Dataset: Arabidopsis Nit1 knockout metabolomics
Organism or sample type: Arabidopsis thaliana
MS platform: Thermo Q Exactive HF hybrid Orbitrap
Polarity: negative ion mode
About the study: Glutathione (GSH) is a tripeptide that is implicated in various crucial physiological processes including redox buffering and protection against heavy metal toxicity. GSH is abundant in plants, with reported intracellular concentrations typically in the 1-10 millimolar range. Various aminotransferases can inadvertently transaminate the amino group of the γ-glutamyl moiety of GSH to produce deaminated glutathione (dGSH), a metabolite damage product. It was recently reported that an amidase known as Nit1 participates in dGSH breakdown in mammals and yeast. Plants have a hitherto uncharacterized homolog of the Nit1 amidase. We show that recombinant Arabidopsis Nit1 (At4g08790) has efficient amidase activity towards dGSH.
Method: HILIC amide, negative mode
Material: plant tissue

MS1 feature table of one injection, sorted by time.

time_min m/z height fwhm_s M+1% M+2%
1.16 100.003 4.8e5 2 - -
1.16 149.968 4.7e5 2 - -
1.16 139.998 3.1e5 2 13 -
1.17 138.019 2.7e6 2 7 -
1.17 197.807 2.1e6 5 2 49
1.17 195.810 1.9e6 5 2 -
1.17 132.867 4.3e5 2 - -
1.17 241.998 3.8e5 2 - -
1.17 185.081 3.6e5 3 - -
1.17 119.946 3.4e5 6 - -
1.17 258.044 3.4e5 2 - -
1.17 181.017 2.9e5 2 - -
1.17 441.253 2.8e5 2 - -
1.18 68.013 6.0e5 3 - -
1.18 540.228 3.9e5 2 30 -
1.18 123.027 3.1e5 2 - -
1.18 153.868 2.9e5 6 - -
1.18 134.864 2.6e5 6 - -
1.19 208.969 1.9e6 2 11 8
1.19 419.067 4.9e5 2 - -
1.19 129.055 3.3e5 2 - -
1.19 168.029 2.8e5 2 - -
1.20 108.019 1.3e6 2 - -
1.20 160.841 8.7e5 2 - -
1.20 255.822 8.4e5 2 - -
1.20 162.838 8.4e5 2 - -
1.20 257.819 7.8e5 2 - -
1.20 127.002 6.5e5 5 5 -
1.20 115.920 6.4e5 3 - -
1.20 187.860 6.0e5 2 - -
1.20 186.040 5.8e5 2 - -
1.20 101.933 3.2e5 3 9 -
1.20 164.835 2.7e5 2 - -
1.20 259.816 2.7e5 2 - -
1.21 151.039 3.1e5 2 - -
1.21 334.093 5.3e5 2 - -
1.21 101.933 2.8e5 4 - -
1.22 327.932 2.1e6 3 8 -
1.22 292.773 7.4e5 2 - -
1.22 381.943 6.1e5 2 - -
1.23 276.799 2.8e6 2 - -
1.23 316.739 2.4e6 3 - -
1.23 563.554 2.3e6 2 - -
1.23 337.740 1.9e6 2 12 -
1.23 327.907 1.8e6 2 - -
1.23 438.649 1.1e6 2 - -
1.23 67.961 9.1e5 2 - -
1.23 444.814 6.9e5 2 - -
1.23 481.647 6.8e5 2 - -
1.23 589.754 5.6e5 2 - -
1.23 227.830 4.8e5 2 - -
1.23 371.872 4.7e5 2 - -
1.23 255.833 4.4e5 3 - -
1.23 440.645 4.3e5 2 - -
1.23 67.962 4.1e5 2 - -
1.23 126.511 3.7e5 2 - -
1.23 127.298 3.7e5 2 - -
1.23 126.140 3.6e5 2 - -
1.23 313.839 3.2e5 3 - -
1.23 318.932 3.1e5 3 - -
1.23 354.742 2.7e5 2 - -
1.23 224.835 2.5e5 2 - -
1.23 389.711 2.4e5 2 - -
1.23 531.629 9.5e5 2 - -
1.23 253.810 7.9e5 3 - -
1.23 434.654 4.0e5 2 - -
1.24 101.023 2.7e6 2 - -
1.24 196.976 1.4e6 2 - -
1.24 318.737 1.1e6 3 - -
1.24 213.963 1.0e6 2 - -
1.24 471.618 7.7e5 3 - -
1.24 439.694 5.5e5 3 - -
1.24 245.804 5.2e5 3 - -
1.24 623.345 3.7e5 1 - -
1.24 473.615 3.5e5 3 - -
1.24 77.792 3.2e5 2 - -
1.24 175.024 3.1e5 3 - -
1.24 183.012 2.7e5 3 - -
1.24 247.801 2.6e5 3 - -
1.25 91.002 1.9e6 4 - -
1.25 315.029 1.7e6 2 - -
1.25 344.713 1.3e6 3 - -
1.25 379.682 5.0e5 2 - -
1.25 252.778 3.9e5 3 - -
1.25 171.065 3.2e5 4 - -
1.26 177.040 2.6e5 2 - -
1.26 215.019 1.2e6 2 10 -
1.26 299.919 2.8e5 6 - -
1.27 212.910 1.7e6 2 - -
1.27 309.901 1.6e6 2 - -
1.27 264.935 1.5e6 2 - -
1.27 241.995 9.9e5 2 - -
1.27 329.013 6.5e5 2 - -
1.27 261.025 6.2e5 3 - -
1.27 112.654 5.1e5 2 - -
1.27 187.024 3.9e5 3 - -
1.28 508.996 1.5e6 2 19 -
1.28 185.035 1.4e6 2 - -
1.28 115.039 4.8e5 2 - -
1.28 291.091 3.2e5 2 - -
1.28 139.039 3.7e6 2 8 -
1.28 381.083 3.5e6 2 15 -
1.28 242.176 2.3e6 2 12 -
1.28 165.022 4.6e5 1 - -
1.28 289.744 3.2e5 6 - -
1.28 819.528 3.1e5 2 - -
1.28 71.750 2.8e5 2 - -
1.29 791.497 3.4e6 2 43 15
1.29 129.018 3.1e6 1 - -
1.29 128.034 2.4e6 16 - -
1.29 208.985 2.1e6 1 - -
1.29 151.039 1.8e6 2 - -
1.29 300.922 1.4e6 2 - -
1.29 173.008 1.1e6 2 - -
1.29 221.045 9.8e5 2 - -
1.29 236.005 9.2e5 2 - -
1.29 99.008 8.8e5 2 - -
1.29 210.983 6.9e5 1 - -
1.29 215.129 6.8e5 2 - -
1.29 111.008 5.5e5 2 - -
1.29 133.991 4.8e5 2 - -
1.29 427.088 4.7e5 3 - -
1.29 319.121 4.0e5 1 - -
1.29 85.028 3.9e5 1 - -
1.29 169.014 3.5e5 2 - -
1.29 283.138 2.7e5 2 - -
1.29 198.040 2.7e5 2 - -
1.29 193.050 2.6e5 1 - -
1.30 227.129 1.9e6 1 - -
1.30 343.028 4.4e5 2 - -
1.30 229.035 4.1e5 1 - -
1.30 115.920 4.1e5 10 - -
1.31 91.002 1.9e6 5 - -
1.31 282.066 1.7e6 2 9 12
1.31 180.015 8.9e5 2 - -
1.31 294.009 6.1e5 2 - -
1.31 179.038 5.5e5 1 - -
1.31 185.009 4.9e5 4 - -
1.31 196.976 4.2e5 2 - -
1.31 396.059 3.5e5 2 - -
1.31 61.987 2.6e6 3 - -
1.31 157.050 1.1e6 2 - -
1.31 236.096 8.5e5 2 - -
1.31 224.953 4.9e5 2 - -
1.31 277.075 4.4e5 2 - -
1.31 209.990 3.2e5 2 - -
1.31 154.998 2.9e5 2 - -
1.31 113.060 2.9e5 2 - -
1.32 93.033 8.5e5 2 - -
1.32 80.946 4.2e5 3 - -
1.33 128.982 1.8e6 3 - -
1.33 197.807 1.5e6 5 - -
1.33 195.810 1.2e6 5 - -
1.33 371.969 1.1e6 3 8 16
1.33 228.160 7.6e5 2 - -
1.33 199.804 7.4e5 5 - -
1.33 201.113 7.2e5 2 - -
1.33 242.976 6.8e5 3 - -
1.33 131.070 4.0e5 4 - -
1.33 248.960 3.9e5 3 - -
1.33 309.153 3.9e5 3 - -
1.33 152.034 3.4e5 2 - -
1.33 224.803 3.3e5 5 - -
1.33 519.115 3.2e5 2 - -
1.33 279.993 3.2e5 2 - -
1.33 165.999 3.1e5 2 - -
1.33 305.216 3.0e5 3 - -
1.34 444.079 2.5e6 2 18 -
1.34 508.995 2.1e6 2 18 -
1.34 126.952 1.7e6 2 - -
1.34 113.988 8.9e5 3 - -
1.34 509.042 7.0e5 2 - -
1.34 291.200 6.4e5 2 19 -
1.34 225.113 6.3e5 2 13 -
1.34 193.014 6.0e5 2 - -
1.34 281.067 6.0e5 2 - -
1.34 321.062 5.7e5 2 - -
1.34 154.983 4.0e5 2 - -
1.34 134.894 4.0e5 2 - -
1.34 112.989 3.6e5 3 - -
1.34 363.072 3.0e5 2 - -
1.34 132.867 3.0e5 5 - -
1.34 179.034 2.5e5 3 - -
1.34 379.068 2.4e5 2 - -
1.34 226.801 2.4e5 6 - -
1.34 165.018 2.0e6 2 10 -
1.35 397.089 3.5e6 2 - -
1.35 113.995 9.5e5 1 - -
1.35 243.054 8.5e5 2 - -
1.35 242.046 6.2e5 2 - -
1.35 268.051 6.0e5 2 - -
1.35 215.058 5.9e5 2 - -
1.35 234.077 4.6e5 2 - -
1.35 216.066 4.6e5 3 - -
1.35 243.124 4.3e5 2 - -
1.35 125.096 2.8e5 2 - -
1.35 258.077 2.7e5 2 - -
1.35 320.078 2.5e5 2 - -
1.36 315.029 3.2e6 2 11 -
1.36 138.055 2.4e6 2 - -
